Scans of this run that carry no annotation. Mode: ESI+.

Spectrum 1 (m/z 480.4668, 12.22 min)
208.2062, 100
209.2106, 28
196.2068, 20
226.2189, 15
227.2162, 8
82.0685, 6
86.0590, 5
97.0922, 5
186.1354, 5

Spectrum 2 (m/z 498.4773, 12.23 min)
208.2061, 100
196.2058, 22
209.2118, 16
226.2194, 15

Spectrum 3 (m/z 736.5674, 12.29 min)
554.5135, 100
282.2788, 66
300.2920, 30
572.5195, 22
264.2682, 14
536.5015, 12
265.2677, 12
314.2712, 11
555.5198, 11
189.1648, 10
175.1460, 10
109.1043, 10
184.0746, 9
556.5243, 9
265.2400, 9
203.0479, 9
266.2225, 9
252.2684, 8
108.0881, 8

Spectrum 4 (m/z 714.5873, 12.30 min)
262.2536, 100
263.2573, 21
516.4787, 13
250.2533, 11
280.2644, 10
534.4887, 7
517.4836, 5
233.2276, 4
272.2591, 4

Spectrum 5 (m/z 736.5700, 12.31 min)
282.2818, 100
555.5166, 82
554.5145, 69
300.2871, 63
264.2645, 42
184.0768, 37
536.4984, 23
572.5235, 20
272.2674, 20
733.5201, 19
252.2697, 18
273.2639, 17
283.2864, 17
482.3088, 16
717.5280, 14
510.2998, 14
381.3152, 13
89.0616, 12
321.2392, 12
575.4927, 12
265.2590, 12
572.4354, 12
180.1026, 12
282.2094, 12
221.1544, 12
556.4716, 11
195.0055, 10
217.1159, 10

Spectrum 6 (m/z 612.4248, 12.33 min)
182.0504, 100
544.3310, 35
556.3337, 30
250.1119, 28
196.0652, 24
545.3374, 19
194.0511, 13
557.3323, 12
183.0527, 10
184.0433, 7
251.1115, 6

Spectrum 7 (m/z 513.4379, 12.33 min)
283.2622, 100
256.2671, 55
284.2667, 32
262.2566, 30
150.1274, 15

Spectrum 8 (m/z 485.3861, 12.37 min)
228.2306, 100
483.3829, 99
283.2640, 71
255.2345, 57
284.2683, 47
256.2664, 42
246.2475, 32
87.1014, 32
311.2883, 28

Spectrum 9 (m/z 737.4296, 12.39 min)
342.2780, 100
705.3720, 28
343.2833, 22
707.3644, 13
109.1064, 13
706.3724, 12
286.0208, 11
287.0268, 11
346.0909, 11
444.3524, 11
318.0469, 9
734.5441, 7
735.5362, 7
126.0209, 7
319.2262, 7
288.0099, 6
177.1119, 6
380.3212, 6
117.0915, 6
443.3568, 6
135.0780, 5

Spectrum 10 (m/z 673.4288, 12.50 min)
308.2973, 100
309.3010, 14
200.1621, 14
184.0735, 13
641.3729, 11
142.1217, 9
334.0820, 9
316.0715, 8
643.3641, 7
279.2254, 7
260.0451, 7
671.4958, 7
357.2838, 7
356.2625, 6
308.2458, 6
309.2558, 6
671.4491, 5
256.2622, 5
215.1791, 5
201.1655, 5
320.2901, 5
494.4890, 5
161.1084, 5
211.1377, 5
80.0565, 4
270.0324, 4
495.4898, 4
391.2473, 4

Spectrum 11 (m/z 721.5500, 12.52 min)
719.5406, 100
184.0722, 68
284.2982, 67
148.9988, 57
597.4788, 49
538.5284, 49
539.5223, 46
520.4905, 45
546.5325, 42
93.0698, 39
327.3134, 37
440.2342, 37
633.4252, 37
288.2852, 36
348.2554, 36
322.1862, 35

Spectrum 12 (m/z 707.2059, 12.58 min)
357.0674, 100
355.0708, 83
356.0692, 81
299.0654, 59
223.0641, 50
287.0069, 44
597.4893, 42
361.0258, 42
373.1041, 40
225.0449, 39
300.0597, 39
301.0589, 37
134.9815, 36
224.0650, 35
575.5039, 29
359.0286, 28
285.0096, 28
362.0296, 28
372.1045, 27
227.0426, 24
360.0317, 24
358.0658, 23
184.0726, 22
431.0861, 20
286.0044, 19
359.0756, 19
302.0559, 17
430.0946, 17

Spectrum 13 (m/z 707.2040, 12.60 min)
357.0686, 100
355.0701, 73
356.0706, 59
301.0612, 54
361.0263, 52
223.0634, 52
299.0651, 51
300.0635, 43
358.0668, 37
359.0307, 36
285.0087, 35
225.0485, 34
287.0095, 33
224.0636, 22
286.0100, 21
360.0302, 20
134.9821, 19
362.0265, 17
431.0881, 17
167.0574, 17
227.0406, 17
302.0562, 15
372.1012, 14
597.4889, 13
375.0803, 12
575.5051, 10
303.0193, 10
371.1046, 10

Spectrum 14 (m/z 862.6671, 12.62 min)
264.2691, 100
520.5093, 37
265.2732, 20
282.2793, 14
521.5104, 12
502.4979, 10
252.2706, 8
341.3066, 5
844.6249, 5

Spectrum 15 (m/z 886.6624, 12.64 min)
494.3256, 100
884.6073, 76
495.3310, 29
357.2788, 18
341.2797, 10
323.2737, 8
496.3335, 7
850.5893, 5
358.2723, 5

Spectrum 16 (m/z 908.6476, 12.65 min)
516.3113, 100
264.2745, 99
906.6681, 64
305.9762, 55
416.2640, 55
791.5179, 55
306.9812, 54
178.9149, 52
292.1568, 51
906.5890, 51

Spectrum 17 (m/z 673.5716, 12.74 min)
355.2637, 100
309.2587, 51
337.2536, 36
356.2661, 26
245.1539, 17
310.2610, 14
145.1013, 9
338.2554, 8
215.1794, 8
357.2806, 7
373.2718, 7
227.1432, 6
147.1164, 6
149.1321, 6
319.2422, 5
265.2505, 5
259.1693, 4
199.1474, 4

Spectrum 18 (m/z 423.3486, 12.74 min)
165.0893, 100
166.0901, 13
204.1110, 11
203.1097, 9
175.0733, 8
205.1156, 8
219.1367, 8
187.1150, 7
136.0831, 6
135.1180, 6
216.1072, 6
137.0922, 6
191.1004, 5
177.0882, 5
206.1306, 5
108.0856, 5
176.0881, 5
122.1053, 5
220.1495, 5
311.2791, 5

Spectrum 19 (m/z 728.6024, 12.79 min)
276.2686, 100
184.0740, 29
277.2746, 19
264.2708, 18
272.2602, 16
294.2811, 12
259.2418, 11
530.4865, 11
121.1008, 10
617.4625, 10
368.3120, 9
667.4934, 8
548.5025, 8
532.5165, 7
195.0021, 7
147.1185, 7
531.4951, 6
310.2777, 6
109.0996, 6
182.0516, 6
711.5643, 6
134.9807, 6
401.2615, 5
149.1352, 5
133.0924, 5
135.1146, 5
726.5400, 5
278.2700, 5

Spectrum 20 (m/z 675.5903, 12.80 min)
357.2806, 100
355.2648, 85
309.2596, 57
337.2574, 47
673.5071, 29
356.2723, 23
215.1810, 21
184.0753, 16
145.1005, 16
245.1519, 15
247.2447, 15
161.1337, 15
199.1488, 14
310.2693, 14
201.1651, 12
149.1344, 12
177.1247, 12
358.2825, 11
229.1952, 11
293.2229, 10
135.1175, 10
275.1976, 10
181.1570, 9
195.1361, 9
247.1684, 9
209.1853, 9
373.2760, 9
163.1491, 8

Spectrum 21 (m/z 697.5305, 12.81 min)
401.2655, 100
262.2546, 81
695.5225, 30
402.2690, 23
280.2648, 22
263.2556, 15
524.5071, 10
519.4912, 9
518.4995, 8
250.2515, 8
264.2514, 7
571.4721, 6
184.0667, 6
680.5309, 6
695.4716, 6
525.5125, 6
695.4102, 6
319.2315, 5
554.5580, 5
135.1185, 5
175.1161, 5
263.2024, 5
245.1919, 5
603.4052, 5
681.5334, 5
419.2814, 4
522.4911, 4
417.2747, 4

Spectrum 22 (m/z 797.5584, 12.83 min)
519.2910, 100
433.2340, 63
520.2962, 43
184.0718, 42
538.5144, 21
476.2715, 21
629.4761, 17
794.5635, 16
386.3083, 15
635.4653, 14
434.2303, 12
795.5499, 10
265.2720, 10
135.1203, 10
335.2610, 10
363.2604, 10
121.1018, 8
339.2941, 8
521.2975, 7
497.3099, 7
404.3163, 7
175.1301, 7
185.0337, 7
261.2017, 7
335.2392, 7
159.1146, 7
519.2288, 7
571.2732, 7

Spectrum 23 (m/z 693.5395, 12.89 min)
691.4948, 100
321.2442, 94
552.5425, 93
264.0865, 55
606.4719, 55
417.2680, 46
522.5406, 45
135.0459, 43
553.5335, 36
185.1390, 34
282.2681, 30
299.2615, 27
191.1795, 26
319.2247, 26
233.1888, 26
310.1869, 26
435.2861, 26

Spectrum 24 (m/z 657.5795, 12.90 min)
357.2798, 100
358.2835, 24
215.1792, 15
265.2540, 13
261.1855, 13
201.1662, 9
147.1175, 9
149.1326, 9
247.2436, 8
247.1688, 7
175.1492, 5
243.2116, 5
195.1351, 5
229.1956, 5
123.1171, 4
189.1643, 4
249.1872, 4

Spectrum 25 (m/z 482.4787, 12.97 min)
208.2061, 100
264.2668, 47
236.2385, 22
209.2094, 21
282.2760, 20
121.0996, 9
196.2045, 8
265.2714, 8
254.2450, 8
226.2120, 7
256.2635, 6
237.2432, 5
228.2305, 5
82.0648, 5
149.1297, 4
283.2737, 4
222.2185, 4

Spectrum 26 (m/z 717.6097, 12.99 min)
264.2690, 100
252.2713, 23
265.2733, 19
715.5060, 18
307.1884, 17
518.4982, 17
282.2831, 12
433.2644, 11
519.5089, 9
253.2733, 9
434.2570, 9
520.5047, 7
435.2709, 6
537.5093, 6
698.5587, 6
416.3009, 6
506.4969, 5
147.1172, 5
354.2722, 5
222.1571, 5
536.4990, 5
417.2563, 4
339.2627, 4
620.4700, 4

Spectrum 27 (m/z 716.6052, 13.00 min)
264.2691, 100
252.2706, 19
265.2717, 16
518.4915, 16
282.2790, 11
519.4928, 9
536.4958, 9
433.2613, 8
537.5042, 6
434.2510, 6
414.2964, 6
415.3031, 5
154.0568, 5
253.2743, 5
506.4915, 5
305.1720, 5
714.5095, 5
153.0533, 4

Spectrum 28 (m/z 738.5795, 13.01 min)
735.5436, 100
736.5286, 66
165.0934, 48
456.3003, 46
342.2819, 40
404.2953, 35
455.2951, 34
175.1394, 31
735.4794, 28
735.6547, 28
454.2975, 27

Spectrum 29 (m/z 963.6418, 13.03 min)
683.3699, 100
337.2704, 62
187.1440, 58

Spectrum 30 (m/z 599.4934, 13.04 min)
319.2291, 100
312.2949, 35
283.2638, 26
284.8166, 26
312.3435, 24
189.1648, 22
320.2283, 21
314.1810, 18
558.0305, 18

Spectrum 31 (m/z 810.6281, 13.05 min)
492.3101, 100
184.0741, 53
493.3129, 38
339.2673, 24
321.2636, 8
236.0806, 8
492.2565, 7
510.3193, 7
163.1454, 7
356.1912, 6
117.0893, 6
201.1534, 5
86.0992, 5
229.1565, 5
340.2808, 5
191.1410, 5
490.2991, 4
243.1805, 4

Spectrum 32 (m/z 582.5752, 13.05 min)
264.2688, 100
265.2689, 22
252.2699, 17
282.2773, 13
283.2857, 5
558.0262, 5
266.2789, 5
564.5271, 5
557.9995, 4

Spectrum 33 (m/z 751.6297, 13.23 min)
357.2787, 100
358.2825, 33
345.1637, 21
182.0555, 18
321.2647, 14
195.0596, 12
133.1024, 12
342.2816, 12
347.1806, 11
339.2682, 9
359.2885, 9
263.2068, 8
275.2019, 7
295.2628, 7
121.1019, 7
247.1714, 7
264.1319, 7
177.1649, 6
233.1538, 6
168.0765, 6
187.1485, 5
346.1736, 5
193.1224, 5
711.3986, 5
215.1861, 5
81.0692, 5
190.1211, 5
712.3853, 4

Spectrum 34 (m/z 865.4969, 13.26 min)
697.5393, 100
698.5406, 50
699.5542, 10
323.2552, 9
697.4614, 5
697.4089, 5
698.3854, 5

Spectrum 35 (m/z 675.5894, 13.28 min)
357.2792, 100
358.2821, 27
339.2680, 13
265.2533, 9
247.1701, 8
261.1858, 8
215.1792, 8
283.2635, 7
163.1481, 6
321.2595, 6
149.1329, 6
311.2733, 6
135.1161, 6
275.2022, 6
201.1639, 6
221.1532, 5
247.2432, 5
195.1385, 5
147.1175, 5
175.1479, 5
193.1212, 4
229.1951, 4
207.1381, 4

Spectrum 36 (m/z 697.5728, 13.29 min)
323.2520, 100
401.2680, 64
415.2471, 32
397.2726, 30
695.4846, 26
339.2657, 22
324.2566, 18
414.2954, 17
321.2628, 17
215.1800, 16
402.2798, 16
135.1158, 10
161.1376, 10
187.1466, 10
409.2182, 10
241.1912, 9
397.2312, 9
575.5030, 9
318.2061, 9
217.1629, 9
415.3014, 8
255.2182, 8
170.1085, 8
227.1755, 8
158.0808, 8
81.0670, 7
201.1599, 7
123.0473, 7

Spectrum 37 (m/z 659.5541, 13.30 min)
359.2549, 100
357.2790, 39
360.2558, 33
323.2589, 15
358.2866, 14
195.1370, 9
275.1931, 7
221.1535, 7
215.1808, 7
247.1785, 7
163.1496, 6
599.5023, 6
600.5073, 6
189.1704, 6
249.1857, 6
133.1051, 6
161.1283, 5
193.1171, 5
149.1272, 5
135.1205, 5
107.0787, 5
275.1613, 5
339.2773, 5
601.4995, 5
288.1999, 4
145.1019, 4
125.9887, 4
321.2714, 4

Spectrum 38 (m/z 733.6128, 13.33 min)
357.2804, 100
359.2957, 42
358.2835, 28
163.1492, 15
149.1329, 15
195.1381, 14
135.1154, 11
215.1823, 10
221.1542, 10
360.2993, 9
181.1240, 9
275.1985, 8
249.1877, 7
201.1665, 7
189.1628, 7
263.2043, 7
235.1716, 7
247.1673, 6
209.1522, 6
203.1806, 6
339.2727, 6
121.1036, 6
341.2863, 5
731.4601, 5
177.1617, 5
184.0776, 4
175.1477, 4

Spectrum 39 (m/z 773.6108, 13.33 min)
415.2771, 100
416.2909, 38
433.2960, 28
357.2878, 27
359.2874, 27
717.5821, 23
184.0738, 22
606.4131, 21
195.1346, 20
607.4210, 20
361.2980, 19
213.1712, 18
163.1458, 18
771.5385, 18
358.2827, 18
415.2394, 17
359.2586, 17
339.2937, 16
601.5008, 16

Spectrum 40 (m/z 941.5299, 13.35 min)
773.5717, 100
774.5681, 39
775.5668, 16
895.4765, 10
415.2810, 7
896.4805, 5
877.4697, 4

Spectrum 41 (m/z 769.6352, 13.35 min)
357.2790, 100
358.2821, 40
359.2927, 39
415.2825, 24
184.0727, 24
339.2672, 23
161.1317, 16
223.1672, 13
360.3005, 12
341.2909, 12
715.5486, 11
263.2121, 9
448.2971, 8
309.2406, 8
209.1526, 8
602.4874, 7
277.2165, 7
716.5498, 7
195.1369, 7
433.2914, 7
235.1746, 7
249.1803, 7
149.1365, 6
221.1551, 6

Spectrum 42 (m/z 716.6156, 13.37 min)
416.3173, 100
341.2838, 48
323.2750, 40
417.3189, 37
357.2820, 20
359.2923, 15
177.1256, 13
149.1333, 12
342.2864, 12
135.1167, 10
163.1494, 10
324.2794, 9
158.0818, 8
203.1795, 8
213.1625, 8
109.1012, 7
159.1173, 6
151.1129, 6
187.1473, 6
283.2633, 6
358.2816, 6
189.1641, 5
548.4636, 5
263.1980, 5
161.1335, 5
240.1602, 5
245.1922, 5
175.1493, 5

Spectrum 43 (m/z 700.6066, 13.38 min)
264.2686, 100
265.2726, 21
282.2780, 14
252.2711, 11
520.5087, 8
401.2682, 5

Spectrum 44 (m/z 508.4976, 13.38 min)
236.2372, 100
224.2365, 55
237.2414, 18
254.2448, 10
225.2402, 7
238.2439, 5
256.2573, 5
391.2440, 4

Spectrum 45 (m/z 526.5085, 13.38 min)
236.2382, 100
224.2389, 23
237.2395, 17
254.2507, 12
225.2391, 4

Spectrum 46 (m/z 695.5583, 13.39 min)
321.2402, 100
322.2441, 24
264.2736, 9
401.2664, 7
119.0817, 6
397.2779, 5
215.1756, 4
419.2821, 4
415.2386, 4

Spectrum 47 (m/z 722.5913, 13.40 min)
149.0003, 100
262.2591, 46
167.0707, 36
324.2800, 35
142.1236, 33
138.0897, 32
324.2030, 32
176.1461, 31
99.0814, 30
521.5240, 30

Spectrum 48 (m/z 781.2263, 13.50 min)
184.0726, 100
185.0754, 8
299.0628, 6
357.0696, 5
285.0087, 4
355.0793, 4

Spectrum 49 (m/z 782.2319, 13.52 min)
184.0731, 100
357.0671, 20
301.0593, 11
356.0673, 10
355.0713, 10
361.0238, 9
299.0646, 9
223.0650, 8
358.0658, 8
225.0599, 8
359.0249, 8
360.0274, 8
300.0664, 7
359.0654, 7
362.0275, 7
373.1056, 6
224.0647, 6
374.0952, 6
302.0561, 5
431.0841, 5
371.1015, 5
432.0836, 4
372.1056, 4
287.0086, 4

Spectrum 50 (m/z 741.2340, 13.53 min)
299.0619, 100
359.0286, 50
167.0555, 41
239.0947, 35
225.0441, 22
415.0390, 21
300.0632, 20
344.9774, 17
360.0275, 15
355.0706, 15
149.0450, 13
281.0518, 13
301.0625, 12
240.0977, 8
361.0276, 7
285.0082, 7
168.0559, 7
429.0914, 7
416.0312, 6
341.0163, 6
356.0716, 6
417.0353, 5
226.0408, 4

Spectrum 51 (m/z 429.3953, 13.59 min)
165.0901, 100
177.0916, 22
191.1042, 18
137.0956, 17
149.0975, 17
163.1147, 15
205.1203, 12
166.0951, 10
219.1436, 10
289.2174, 8
427.3076, 8
139.0733, 8
233.1534, 7
164.1191, 7
121.0977, 7
175.1115, 6
187.1133, 5
201.1325, 5
247.1658, 5
151.0726, 4
119.0849, 4
345.2769, 4
189.1284, 4
373.3109, 4

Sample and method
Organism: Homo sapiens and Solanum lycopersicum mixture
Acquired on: maXis
Study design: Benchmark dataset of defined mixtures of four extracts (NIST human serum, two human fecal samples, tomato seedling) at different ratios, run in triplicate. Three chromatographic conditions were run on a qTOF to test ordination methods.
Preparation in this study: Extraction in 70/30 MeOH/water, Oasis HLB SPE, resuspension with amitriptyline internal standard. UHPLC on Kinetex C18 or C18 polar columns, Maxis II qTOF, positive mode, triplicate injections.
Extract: 70/30 methanol/water, SPE Oasis HLB
Material: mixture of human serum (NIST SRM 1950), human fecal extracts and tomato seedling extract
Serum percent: 0
Study: Gradient benchmark dataset for ordination methods (q-TOF data only)
Accession: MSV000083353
